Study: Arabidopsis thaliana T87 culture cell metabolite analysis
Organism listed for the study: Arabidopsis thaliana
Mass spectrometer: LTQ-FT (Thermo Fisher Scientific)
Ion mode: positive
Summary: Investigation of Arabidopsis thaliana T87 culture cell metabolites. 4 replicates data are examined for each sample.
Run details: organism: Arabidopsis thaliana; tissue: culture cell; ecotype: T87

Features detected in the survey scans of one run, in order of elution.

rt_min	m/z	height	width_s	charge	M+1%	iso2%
27.58	974.728	1.2e5	5	-	-	-
27.58	912.536	1.2e5	5	-	-	-
27.58	893.316	1.0e5	5	-	-	-
27.60	824.774	2.2e5	5	-	-	-
27.60	765.986	2.1e5	6	-	-	-
27.60	857.664	1.6e5	7	-	-	-
27.60	857.883	1.4e5	8	-	-	-
27.60	932.288	1.2e5	7	-	-	-
27.60	294.264	1.1e5	74	-	-	-
27.60	502.172	8.8e4	7	-	-	-
27.61	752.548	1.9e5	13	-	-	-
27.61	840.965	1.8e5	7	-	-	-
27.61	794.302	1.7e5	9	-	-	-
27.61	952.871	1.4e5	5	-	-	-
27.63	794.283	2.0e5	10	-	-	-
27.63	912.430	1.5e5	6	-	-	-
27.63	809.154	1.1e5	12	-	-	-
27.63	857.781	1.0e5	7	-	-	-
27.64	932.221	2.0e5	7	-	-	-
27.64	840.866	1.7e5	10	-	-	-
27.64	794.338	1.2e5	10	-	-	-
27.64	809.173	1.2e5	10	-	-	-
27.64	875.266	1.0e5	7	-	-	-
27.66	824.831	1.6e5	6	-	-	-
27.67	840.945	1.6e5	8	-	-	-
27.67	1020.885	1.4e5	9	-	-	-
27.67	932.113	9.8e4	7	-	-	-
27.69	765.915	1.7e5	8	-	-	-
27.70	974.617	7.6e4	8	-	-	-
27.76	875.310	1.3e5	12	-	-	-
27.85	788.296	1.3e5	8	-	-	-
27.87	802.801	1.4e5	8	-	-	-
27.87	818.023	1.3e5	5	-	-	-
27.87	802.838	1.3e5	12	-	-	-
27.87	824.699	1.2e5	8	-	-	-
27.87	902.942	1.1e5	6	-	-	-
27.88	747.472	1.5e5	5	-	-	-
27.88	857.805	1.2e5	7	-	-	-
27.91	849.926	1.6e5	4	-	-	-
27.94	457.208	1.1e5	10	-	-	-
